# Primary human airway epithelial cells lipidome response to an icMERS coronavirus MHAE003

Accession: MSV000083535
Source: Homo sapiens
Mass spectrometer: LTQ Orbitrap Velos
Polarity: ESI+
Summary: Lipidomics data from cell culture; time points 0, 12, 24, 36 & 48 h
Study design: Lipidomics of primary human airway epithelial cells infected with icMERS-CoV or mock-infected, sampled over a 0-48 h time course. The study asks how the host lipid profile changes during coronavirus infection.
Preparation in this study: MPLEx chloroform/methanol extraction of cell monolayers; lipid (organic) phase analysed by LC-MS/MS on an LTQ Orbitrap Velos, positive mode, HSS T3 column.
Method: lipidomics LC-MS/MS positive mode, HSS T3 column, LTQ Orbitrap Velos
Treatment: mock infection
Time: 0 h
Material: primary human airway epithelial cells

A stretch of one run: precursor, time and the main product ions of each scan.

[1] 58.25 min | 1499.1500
peak;m/z;Int.
1;603.8219;522
2;604.8230;1820
3;605.7587;773
4;629.8063;1009
5;630.7900;2597
6;631.8342;2331
7;653.8143;489
8;655.7833;9950
9;656.8084;6327
10;657.7213;661
11;702.7396;1293
12;703.8292;1412
13;728.7625;1009
14;744.9252;983
15;746.1630;1217
16;746.8298;3855
17;747.8811;2893
18;748.7704;973
19;749.8258;909
20;753.0819;1462
21;753.8127;1532
22;754.8947;863
23;770.8304;1022
24;771.8771;3618
25;772.8196;2431
26;773.9516;731
27;796.0187;804
28;796.8491;8232
29;797.8096;9999
30;798.4718;505
31;994.4757;519
32;995.2000;903
33;996.0814;1163
34;1019.1115;723
35;1020.3872;759
36;1491.5745;1959

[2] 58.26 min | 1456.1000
peak;m/z;Int.
1;339.4199;746
2;364.4446;2312
3;365.4006;982
4;366.3437;415
5;391.4476;2932
6;392.4559;726
7;562.7462;802
8;563.7400;274
9;587.5505;219
10;611.9062;594
11;612.8417;892
12;613.7063;787
13;702.7338;3100
14;703.7577;3982
15;704.8339;2485
16;709.7148;194
17;720.8834;247
18;721.7778;423
19;722.7194;198
20;727.7953;283
21;728.7874;594
22;734.9044;289
23;735.8113;358
24;736.8944;432
25;752.7486;6337
26;753.7887;9999
27;754.8099;7494
28;951.1064;711
29;952.0043;758
30;953.1356;931
31;975.3296;178
32;976.0524;518
33;977.0139;1356
34;1003.1653;395
35;1314.6707;213
36;1419.6667;180

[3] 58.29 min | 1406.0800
peak;m/z;Int.
1;364.4060;2413
2;366.4501;675
3;463.6726;149
4;538.0221;204
5;544.7324;190
6;561.8374;1111
7;562.7507;1562
8;563.8060;649
9;684.9818;166
10;685.9367;668
11;686.7906;123
12;702.1784;496
13;702.8223;5136
14;703.7968;9999
15;704.7907;5458
16;705.5785;109
17;727.7633;107
18;797.5947;202
19;838.9818;250
20;925.1962;964
21;926.0645;1858
22;927.1140;2063
23;928.1670;115
24;952.0085;239
25;953.0612;243
26;1265.4491;105

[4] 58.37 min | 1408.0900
peak;m/z;Int.
1;339.4135;1018
2;340.4143;752
3;342.3460;971
4;364.3372;2800
5;365.3801;2468
6;366.4365;1360
7;367.3462;523
8;421.4482;330
9;546.7175;243
10;561.6467;579
11;562.7362;2199
12;563.7723;1550
13;564.8200;912
14;566.7897;316
15;591.8247;399
16;664.8577;269
17;687.7705;463
18;702.8392;1955
19;703.8015;7411
20;704.8337;9999
21;705.7667;8070
22;706.7948;3208
23;732.8357;283
24;838.8655;470
25;840.9866;370
26;926.2107;1561
27;927.2520;1647
28;928.1610;2406
29;929.1553;1367
30;953.4097;430
31;955.1969;219
32;1151.5143;223
33;1179.3779;221
34;1265.4927;571
35;1267.4701;239
36;1292.2042;222

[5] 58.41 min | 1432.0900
peak;m/z;Int.
1;339.4126;1852
2;341.3627;483
3;364.4215;1235
4;365.4503;784
5;366.4027;732
6;390.4279;3164
7;392.4347;330
8;487.5864;353
9;538.7039;240
10;544.6782;291
11;561.7269;421
12;562.8649;631
13;563.6138;532
14;587.8821;290
15;588.8031;970
16;589.9335;712
17;662.8042;402
18;685.8536;543
19;700.8711;335
20;702.8397;3459
21;703.8534;3195
22;704.7881;4751
23;727.8065;657
24;728.8967;5190
25;729.7861;9999
26;730.8054;3850
27;731.7316;407
28;752.7286;327
29;871.1267;707
30;926.1102;757
31;929.1125;350
32;951.4021;1540
33;952.2681;3276
34;953.1302;2934
35;1352.6277;261
36;1375.7483;269

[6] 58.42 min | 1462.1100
peak;m/z;Int.
1;452.7023;379
2;562.8585;285
3;577.9244;334
4;617.8612;4899
5;618.8652;9999
6;619.8820;5624
7;686.0005;284
8;690.8345;255
9;702.6993;1542
10;703.7872;1626
11;704.9694;633
12;718.7095;1351
13;728.9395;250
14;729.6155;268
15;732.9845;557
16;733.8940;690
17;744.9142;2231
18;747.0247;1680
19;758.8784;6152
20;759.8499;4511
21;760.8660;4633
22;783.8864;271
23;874.7717;335
24;898.7915;320
25;900.0907;864
26;929.8293;411
27;981.0598;604
28;982.1271;789
29;983.2294;1349
30;1042.9994;456
31;1179.2264;429
32;1222.1156;475
33;1295.8224;250
34;1430.9974;366
35;1444.3612;543
36;1445.6040;475

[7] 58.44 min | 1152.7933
peak;m/z;Int.
1;399.1750;421
2;447.7771;286
3;498.4537;1378
4;504.4856;316
5;536.7767;545
6;540.3975;350
7;544.2703;321
8;548.5763;435
9;576.2974;544
10;630.7979;360
11;642.4770;345
12;648.9377;943
13;666.9119;9999
14;708.8322;745
15;720.5929;600
16;777.7491;411
17;781.9666;487
18;792.9695;504
19;828.9464;1557
20;874.8356;639
21;915.0621;785
22;964.5983;558
23;973.2914;516
24;975.3617;881
25;981.9819;299
26;988.8822;620
27;991.0535;6069
28;1011.0955;404
29;1029.0068;660
30;1048.5841;343
31;1074.7170;318
32;1117.1852;1379
33;1121.2401;575
34;1127.7817;440
35;1135.3350;2258
36;1136.3770;1496

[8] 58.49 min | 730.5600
peak;m/z;Int.
1;95.0856;193
2;184.0733;1422
3;265.2520;153
4;266.2552;195
5;292.3001;269
6;293.3030;303
7;339.2896;6122
8;340.2931;9999
9;341.2955;5146
10;390.2767;1031
11;391.2801;1406
12;392.2831;815
13;712.5527;291

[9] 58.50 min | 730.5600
peak;m/z;Int.
1;184.1143;135
2;340.4221;2192
3;390.4445;8359
4;391.4467;9999
5;392.4298;4018
6;393.1645;144
7;561.8104;330
8;588.7720;115
9;589.7618;101
10;711.7646;2800
11;712.7987;2355

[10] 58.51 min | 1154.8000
peak;m/z;Int.
1;231.0904;3320
2;397.2111;897
3;489.0971;1226
4;498.5338;1294
5;501.8753;1251
6;542.8190;892
7;543.4226;1698
8;568.4111;1814
9;643.7863;1534
10;659.8338;1119
11;666.5534;3257
12;667.9088;2339
13;668.8367;9999
14;673.8512;1188
15;749.0847;1114
16;772.1992;3764
17;782.7948;1257
18;794.9384;2812
19;809.7684;975
20;859.9698;1206
21;888.7719;1041
22;900.4827;954
23;917.1968;1212
24;920.0077;1695
25;987.1079;1258
26;988.5201;1712
27;992.0546;3012
28;993.1826;4914
29;994.0746;2873
30;1028.0370;991
31;1049.9596;2634
32;1059.7091;879
33;1083.1620;970
34;1110.1505;1016
35;1110.8236;944
36;1137.3175;1644

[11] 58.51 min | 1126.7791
peak;m/z;Int.
1;286.0596;832
2;293.2559;1269
3;303.7506;1889
4;307.8547;773
5;366.7787;594
6;439.1340;637
7;504.0952;1438
8;508.2655;558
9;622.8107;1587
10;631.4760;1031
11;640.7437;9999
12;672.9247;559
13;674.0758;637
14;694.0581;1431
15;784.8384;2462
16;802.8101;6293
17;832.1550;916
18;840.5541;769
19;844.0443;830
20;848.2130;704
21;866.5039;657
22;867.4231;1016
23;942.8794;2379
24;946.7991;726
25;957.7800;604
26;965.0586;1949
27;967.9324;715
28;985.9386;592
29;1000.0269;649
30;1005.6240;638
31;1022.1162;948
32;1033.3750;693
33;1064.9423;1546
34;1095.0475;1164
35;1098.3688;774
36;1109.2017;3923

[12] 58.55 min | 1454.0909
peak;m/z;Int.
1;339.6695;296
2;392.3138;150
3;561.7601;600
4;562.7043;106
5;611.7249;1247
6;684.7849;313
7;701.0651;125
8;702.1150;142
9;702.8742;3349
10;725.8558;184
11;726.7454;576
12;728.9387;124
13;734.6691;105
14;748.9193;109
15;751.0533;145
16;752.2260;760
17;752.8485;9999
18;753.9877;323
19;924.9987;104
20;951.0175;1531
21;951.9224;119
22;974.9614;2091
23;975.7898;153
24;1001.0254;149

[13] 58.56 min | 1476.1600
peak;m/z;Int.
1;374.9521;647
2;378.3318;774
3;505.6743;654
4;563.7816;713
5;565.8070;1515
6;603.5306;1152
7;606.0847;821
8;617.8829;796
9;629.8262;2037
10;630.8536;5224
11;631.8512;9999
12;632.8478;4604
13;633.8950;1611
14;655.8484;692
15;702.7258;773
16;703.8137;967
17;704.7583;2934
18;705.8358;2866
19;718.5211;1777
20;744.8544;1229
21;745.8597;683
22;746.8433;2593
23;747.8578;1515
24;748.9817;1677
25;770.7440;1387
26;771.8805;5068
27;772.9100;6889
28;773.8334;5102
29;774.8224;7372
30;995.2266;1964
31;996.1799;1872
32;1056.0317;743
33;1057.5933;682
34;1325.8152;737
35;1394.4827;1288
36;1401.4153;779

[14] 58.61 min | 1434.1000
peak;m/z;Int.
1;339.6569;2400
2;391.4603;3781
3;392.4129;1572
4;562.0092;1356
5;562.6875;1199
6;563.9941;983
7;564.8608;2091
8;585.0923;1025
9;588.8371;2124
10;589.7595;976
11;591.8301;2512
12;703.1260;1996
13;703.8749;1037
14;705.0991;3664
15;705.9506;2951
16;706.9843;1980
17;728.4642;1767
18;729.8915;4382
19;730.8235;9999
20;731.9147;4343
21;732.7794;1880
22;758.4986;790
23;895.1715;902
24;953.1770;2146
25;954.2622;4355
26;955.0190;1092
27;1021.2778;962
28;1100.0352;898
29;1116.7775;1197
30;1151.2990;1211
31;1193.1903;2961
32;1237.0164;3637
33;1283.8866;1227
34;1289.3099;875
35;1300.9165;1424
36;1342.8932;924

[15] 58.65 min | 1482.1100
peak;m/z;Int.
1;363.4389;1232
2;391.4493;4162
3;392.4269;1226
4;587.9486;2484
5;588.7487;719
6;611.9127;1339
7;613.8285;2329
8;703.8001;867
9;719.8770;705
10;720.9078;4492
11;728.9138;4355
12;729.9213;8876
13;730.8910;4360
14;734.9132;3672
15;735.8728;672
16;736.9357;1070
17;746.8750;2248
18;747.8696;3164
19;748.9218;918
20;752.1035;1171
21;752.7946;4065
22;753.8082;9174
23;754.8657;9999
24;762.0164;1616
25;762.9186;3676
26;776.9880;1047
27;778.9246;1645
28;779.9081;1487
29;780.9497;1388
30;977.3593;1603
31;978.3021;917
32;979.2010;2224
33;1002.3669;1947
34;1003.1128;2551
35;1423.0664;1183
36;1464.5071;803

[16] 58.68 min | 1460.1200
peak;m/z;Int.
1;339.4135;569
2;340.4214;851
3;390.4062;4231
4;391.4497;3169
5;392.4258;2452
6;393.4006;847
7;571.9756;532
8;587.8228;529
9;588.8246;908
10;589.6652;1122
11;590.7031;1133
12;591.8215;1621
13;592.6418;357
14;617.8636;2307
15;702.7611;1291
16;711.8227;472
17;712.7713;709
18;713.8514;464
19;728.8428;2773
20;729.8145;5009
21;730.8383;9999
22;731.7739;7831
23;732.7855;1784
24;745.0961;301
25;756.8397;719
26;758.7942;2189
27;800.8302;364
28;979.2946;1227
29;980.2139;2607
30;981.1418;2868
31;1319.2512;566
32;1327.2035;335
33;1382.6207;439
34;1383.3428;360
35;1415.0095;499
36;1442.0791;609

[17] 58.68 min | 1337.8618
peak;m/z;Int.
1;367.8873;719
2;539.7568;529
3;566.8595;2086
4;589.2013;563
5;599.1156;573
6;631.0870;576
7;637.3041;1088
8;670.7202;742
9;703.2933;536
10;735.0913;889
11;770.9246;3711
12;771.9060;4638
13;772.9890;9999
14;910.5658;1102
15;971.9542;1181
16;973.1522;544
17;1053.8967;1284
18;1063.5642;707
19;1119.4885;595
20;1130.1465;602
21;1139.5687;671
22;1152.6292;857
23;1187.2631;550
24;1189.1608;1070
25;1211.9115;775
26;1256.2498;723
27;1265.0873;616
28;1270.4114;1938
29;1278.4169;1010
30;1291.0818;928
31;1293.6648;933
32;1294.6451;839
33;1306.6057;686
34;1319.1565;1084
35;1320.2494;860
36;1326.6703;674

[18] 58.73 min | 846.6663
peak;m/z;Int.
1;90.0267;179
2;98.0100;215
3;104.1071;5161
4;105.8978;239
5;184.0732;9999
6;283.2623;310
7;434.8420;253
8;520.8498;237
9;661.6023;656
10;722.3437;247
11;795.4856;215
12;846.6545;2273

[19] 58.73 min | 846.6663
peak;m/z;Int.
1;184.1285;310
2;556.8806;115
3;562.2560;197
4;564.1675;119
5;605.8051;124
6;659.7960;1525
7;660.8939;2014
8;661.8101;9999
9;662.8528;273
10;705.7986;843
11;788.1058;381
12;788.8502;2688
13;828.8380;788
14;830.0823;185

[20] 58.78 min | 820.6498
peak;m/z;Int.
1;95.0855;103
2;104.1070;532
3;124.9997;549
4;184.0731;9999
5;185.0773;185
6;255.2316;2629
7;283.2630;2264
8;311.2942;2469
9;820.6470;106

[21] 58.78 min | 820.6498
peak;m/z;Int.
1;184.1160;4870
2;185.0463;423
3;255.2675;7084
4;283.3343;5497
5;327.3830;192
6;341.7060;149
7;358.3942;176
8;371.3323;164
9;443.4644;206
10;482.7306;169
11;518.4928;233
12;526.5937;155
13;537.6232;159
14;554.5555;289
15;557.7563;130
16;564.7524;113
17;580.8296;379
18;632.6931;292
19;633.8080;1090
20;634.8529;1452
21;635.7892;7509
22;636.4101;234
23;662.6945;148
24;679.7830;9999
25;697.8566;151
26;720.9625;117
27;722.8750;183
28;728.7672;134
29;743.9335;317
30;761.6940;2693
31;762.9150;2807
32;774.7725;129
33;776.8666;274
34;777.8733;1843
35;802.9486;5732
36;803.8484;768

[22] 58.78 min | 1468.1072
peak;m/z;Int.
1;95.9597;510
2;184.0734;9999
3;185.0773;1061
4;191.9034;384
5;236.8428;379
6;236.8522;384
7;246.8076;487
8;246.8667;366
9;251.9441;421
10;253.3176;380
11;269.7824;454
12;276.2350;504
13;429.3738;432
14;435.0509;565
15;673.1576;596
16;951.1928;508
17;1160.8423;578
18;1263.9852;493
19;1269.6155;472
20;1296.6447;897
21;1298.2324;1026
22;1310.1058;476
23;1342.2211;450
24;1434.8730;556
25;1438.2142;475
26;1456.0316;518

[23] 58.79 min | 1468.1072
peak;m/z;Int.
1;339.4015;710
2;363.4033;193
3;364.3660;1828
4;365.0755;228
5;377.4663;1571
6;514.7262;168
7;581.8233;240
8;587.7849;1643
9;599.7191;919
10;679.0947;258
11;710.7214;253
12;720.7924;1048
13;721.8954;1423
14;722.8317;724
15;726.9866;223
16;727.7258;472
17;728.8186;7192
18;734.9230;652
19;735.7832;312
20;740.1776;1300
21;740.8267;9999
22;746.8945;1113
23;748.0226;1266
24;748.9124;602
25;760.9011;275
26;761.8967;437
27;937.1036;207
28;949.6826;201
29;951.0555;1035
30;965.1836;191
31;989.0758;2257
32;1143.1880;196
33;1327.5588;171
34;1407.5385;161
35;1422.1071;355
36;1425.1844;173

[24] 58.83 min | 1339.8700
peak;m/z;Int.
1;348.0992;547
2;479.1789;1061
3;517.0123;583
4;543.8646;641
5;568.8166;530
6;715.6025;448
7;719.6682;636
8;750.7485;776
9;762.8148;509
10;770.8395;829
11;772.0015;1814
12;772.8807;9999
13;773.9752;5771
14;775.1226;1004
15;786.7559;686
16;788.9695;6240
17;889.8671;496
18;899.9703;364
19;943.0701;394
20;973.7438;829
21;980.6146;666
22;1009.4655;481
23;1049.1533;410
24;1085.4158;403
25;1097.5735;420
26;1112.4221;498
27;1135.7749;373
28;1141.6255;799
29;1205.6543;759
30;1216.8158;506
31;1226.3452;787
32;1270.1224;372
33;1292.9246;421
34;1294.5521;458
35;1321.6084;834
36;1322.6243;669

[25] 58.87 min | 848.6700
peak;m/z;Int.
1;184.1692;6054
2;185.2369;744
3;228.9089;472
4;246.3091;1084
5;262.2231;833
6;477.4842;862
7;509.6995;410
8;517.4327;422
9;566.6047;1600
10;605.7043;1022
11;620.7407;386
12;624.1185;369
13;661.9059;1103
14;663.0929;1733
15;663.8715;2307
16;664.8639;474
17;665.9044;625
18;696.1313;351
19;707.7657;452
20;718.7944;431
21;750.8890;658
22;761.7976;505
23;763.9766;556
24;773.8834;901
25;776.9330;361
26;785.4045;563
27;788.9575;1803
28;789.9012;5820
29;790.9740;8632
30;798.9557;466
31;802.7999;366
32;819.0110;532
33;830.4091;678
34;831.0552;9999
35;831.9297;1158
36;839.9136;413

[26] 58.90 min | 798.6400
peak;m/z;Int.
1;184.1545;7275
2;185.1933;240
3;508.5694;132
4;615.9637;121
5;655.7763;687
6;656.8752;1194
7;657.8234;9999
8;658.7802;142

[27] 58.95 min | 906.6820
peak;m/z;Int.
1;117.1386;4516
2;118.1417;1001
3;124.9999;187
4;145.9730;116
5;149.0984;115
6;184.0730;9999
7;185.0764;1211
8;198.0690;127
9;240.2251;112
10;320.1604;379
11;337.1174;124
12;441.4574;117
13;497.2807;113
14;505.9567;159
15;563.4990;114
16;564.5110;113
17;823.5662;133

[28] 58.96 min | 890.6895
peak;m/z;Int.
1;184.1526;311
2;262.1979;346
3;278.1656;376
4;511.9639;229
5;603.8432;203
6;615.8108;196
7;619.7781;202
8;630.0134;202
9;634.5203;376
10;705.9954;649
11;707.0509;193
12;745.9152;224
13;759.9401;946
14;763.9596;398
15;769.1816;224
16;772.9740;1283
17;773.8663;9999
18;774.8354;199
19;788.9108;391
20;790.0168;699
21;792.7882;361
22;801.0254;664
23;803.9548;212
24;806.8824;231
25;809.1466;469
26;809.8802;346
27;815.0603;287
28;830.9548;615
29;832.0404;236
30;833.0806;286
31;854.7831;227
32;859.0265;312
33;870.9974;283
34;872.2435;314
35;873.1038;2065
36;874.0393;359

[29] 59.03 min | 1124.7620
peak;m/z;Int.
1;337.2621;1621
2;340.0512;3047
3;346.0833;3359
4;367.0216;1886
5;374.8373;2617
6;435.2271;1943
7;500.8726;1667
8;505.1357;1701
9;538.4724;9999
10;539.5884;1615
11;596.5889;2345
12;600.6217;2905
13;608.5424;2168
14;615.6880;2588
15;657.3273;3237
16;659.4471;1590
17;679.7325;2968
18;702.1010;6166
19;724.2042;2824
20;781.8032;3957
21;832.6207;1683
22;839.3271;1721
23;842.9719;5141
24;843.9761;1979
25;859.3738;1787
26;861.2242;2734
27;900.2865;2120
28;945.7208;1869
29;952.0969;2136
30;963.1503;1938
31;970.2994;1589
32;1036.2296;1683
33;1064.3105;1964
34;1090.0681;1594
35;1105.4182;2588
36;1107.0704;2697

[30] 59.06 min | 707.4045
peak;m/z;Int.
1;167.1912;130
2;184.1306;4336
3;185.1484;436
4;237.3019;306
5;314.2759;112
6;322.1510;5673
7;323.1342;145
8;334.2310;102
9;343.3317;114
10;352.3561;291
11;365.3102;733
12;366.3506;465
13;367.4537;570
14;394.4029;222
15;395.3460;222
16;441.3708;258
17;451.4692;110
18;467.4079;555
19;563.7110;629
20;564.9216;1354
21;565.7152;3974
22;566.7842;1086
23;567.6617;113
24;569.8459;325
25;583.9354;105
26;587.8257;1697
27;609.8337;3115
28;643.9578;235
29;650.8888;133
30;651.7096;217
31;661.7595;216
32;662.7791;146
33;687.6029;440
34;689.0002;1734
35;689.9465;3169
36;690.5658;9999

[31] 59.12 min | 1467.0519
peak;m/z;Int.
1;382.4061;1326
2;580.4567;2925
3;606.9113;2380
4;608.7263;1153
5;675.5500;1023
6;679.1089;2729
7;679.9596;2524
8;680.7405;2284
9;715.8292;989
10;720.8856;3120
11;746.9458;9999
12;760.9326;2778
13;788.8326;3745
14;823.0005;1018
15;835.4108;1503
16;846.0485;976
17;907.0703;1379
18;909.5465;1567
19;929.8914;1182
20;1024.3334;1040
21;1045.1356;1083
22;1067.0067;1240
23;1096.2854;2345
24;1175.5012;1880
25;1179.2318;987
26;1258.2477;1016
27;1305.9664;1091
28;1310.0038;1176
29;1320.2061;2754
30;1321.3677;1221
31;1327.7721;1490
32;1372.1552;1022
33;1383.0022;1125
34;1424.1659;1864
35;1425.8318;2802
36;1434.2695;1452

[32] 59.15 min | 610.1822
peak;m/z;Int.
1;149.0448;1523
2;167.0554;596
3;221.0841;2409
4;225.0429;292
5;239.0947;1661
6;266.9984;138
7;268.9781;122
8;281.0511;1243
9;285.0095;2905
10;299.0616;2174
11;344.9765;551
12;355.0697;9999
13;359.0286;124
14;373.0805;199
15;400.9846;938
16;415.0364;980
17;418.9953;856
18;489.0549;228

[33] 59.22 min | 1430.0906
peak;m/z;Int.
1;311.2924;160
2;339.3514;1313
3;364.3698;2084
4;365.4192;1224
5;390.4738;1791
6;392.2812;754
7;462.4524;339
8;488.4942;216
9;543.7010;282
10;557.0958;191
11;559.5473;145
12;561.6511;1040
13;587.6697;663
14;684.7170;353
15;701.9390;594
16;702.7179;6635
17;726.8917;152
18;728.7220;9999
19;752.7289;190
20;754.7731;167
21;788.8500;224
22;790.8284;173
23;798.5548;152
24;925.0902;911
25;949.6628;154
26;951.0819;3156
27;972.9650;202
28;979.2484;328
29;1095.5552;229
30;1148.7715;181
31;1246.0812;213
32;1264.3151;155
33;1288.6862;453
34;1290.6168;188
35;1300.7523;178
36;1398.2506;145

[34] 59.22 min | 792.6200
peak;m/z;Int.
1;120.9661;1258
2;124.9998;246
3;145.9980;164
4;164.0082;2666
5;184.0732;9999
6;185.0768;3879
7;186.0774;4062
8;187.0809;876
9;188.0823;115
10;341.3048;606
11;443.2529;168
12;465.2372;189
13;629.5493;1302
14;651.5319;4814
15;669.5435;184
16;749.5092;718

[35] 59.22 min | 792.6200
peak;m/z;Int.
1;184.1446;1433
2;185.0917;799
3;186.1518;752
4;187.1472;233
5;508.4857;164
6;651.7369;9999
7;652.6184;306
8;669.8143;648
9;733.7688;732
10;749.7360;9926

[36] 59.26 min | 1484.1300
peak;m/z;Int.
1;317.1220;230
2;340.3933;282
3;341.4062;240
4;364.4370;583
5;365.3989;2248
6;366.3735;533
7;367.3418;449
8;390.3680;4677
9;391.4326;3274
10;392.3954;666
11;416.5116;373
12;489.5177;660
13;587.6182;489
14;589.7098;1092
15;613.7689;611
16;614.7625;809
17;669.8273;241
18;728.7768;3845
19;729.8335;5766
20;730.8634;4423
21;737.7292;230
22;738.7238;231
23;754.7596;6918
24;755.7690;9999
25;756.7692;8329
26;855.6305;310
27;946.8826;301
28;976.8845;578
29;977.9899;4145
30;979.0747;2140
31;1003.9625;768
32;1005.1570;1010
33;1342.4091;304
34;1343.5079;378
35;1387.8156;248
36;1466.7479;379

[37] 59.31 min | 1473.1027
peak;m/z;Int.
1;364.4153;695
2;365.4240;442
3;390.3842;613
4;392.4810;332
5;562.8066;102
6;579.8052;313
7;587.8033;342
8;605.7260;9999
9;606.7227;152
10;629.7454;682
11;630.7417;742
12;631.8266;450
13;702.6813;161
14;703.7850;310
15;704.7477;158
16;710.7926;211
17;720.7186;119
18;727.8063;285
19;728.8229;3606
20;745.6201;141
21;746.7454;5761
22;754.9216;385
23;770.8536;565
24;771.8529;909
25;772.8330;498
26;969.0950;804
27;994.0159;102
28;995.0729;613
29;997.0693;304

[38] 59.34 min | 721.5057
peak;m/z;Int.
1;167.1359;216
2;184.1299;9999
3;185.1184;1824
4;186.1258;340
5;451.9975;247
6;472.3501;124
7;474.6799;222
8;484.6874;210
9;510.5778;174
10;522.6909;214
11;524.9922;166
12;531.4073;108
13;579.7871;589
14;580.8177;7309
15;581.7092;4233
16;582.8374;104
17;593.6093;104
18;595.7220;119
19;599.8324;138
20;607.5754;329
21;621.6379;143
22;626.3728;100
23;663.6654;3376
24;675.2759;113
25;676.4232;280
26;677.6866;174
27;680.1981;157
28;688.7684;160
29;704.1125;393
30;704.9988;326
31;705.7025;452

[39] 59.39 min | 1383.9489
peak;m/z;Int.
1;326.8143;1975
2;455.3056;3232
3;505.5155;2151
4;563.5662;2383
5;659.5510;1869
6;695.7323;1835
7;750.8525;2029
8;789.9067;2068
9;802.8954;3205
10;816.8594;5278
11;817.9728;3298
12;863.1228;3921
13;880.2329;2915
14;880.9916;5756
15;911.8141;2043
16;968.1542;2463
17;1014.6410;2279
18;1035.5630;1866
19;1061.1959;2479
20;1095.3722;2573
21;1101.5798;2202
22;1115.8438;2091
23;1147.6566;1964
24;1154.4526;2286
25;1166.6259;2057
26;1182.2539;3291
27;1183.3395;7699
28;1210.8344;9999
29;1265.3406;2739
30;1287.5544;3034
31;1296.1157;2289
32;1324.6016;6284
33;1327.4323;4611
34;1331.6630;3261
35;1341.3469;2734
36;1378.1290;3054

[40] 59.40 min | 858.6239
peak;m/z;Int.
1;195.1452;1907
2;196.1920;9999
3;196.8880;179
4;246.2264;886
5;496.4724;162
6;603.8615;120
7;673.9078;3208
8;674.5637;160
9;716.8718;157
10;754.8983;226
11;775.4008;105
12;801.0168;112
13;840.8353;360
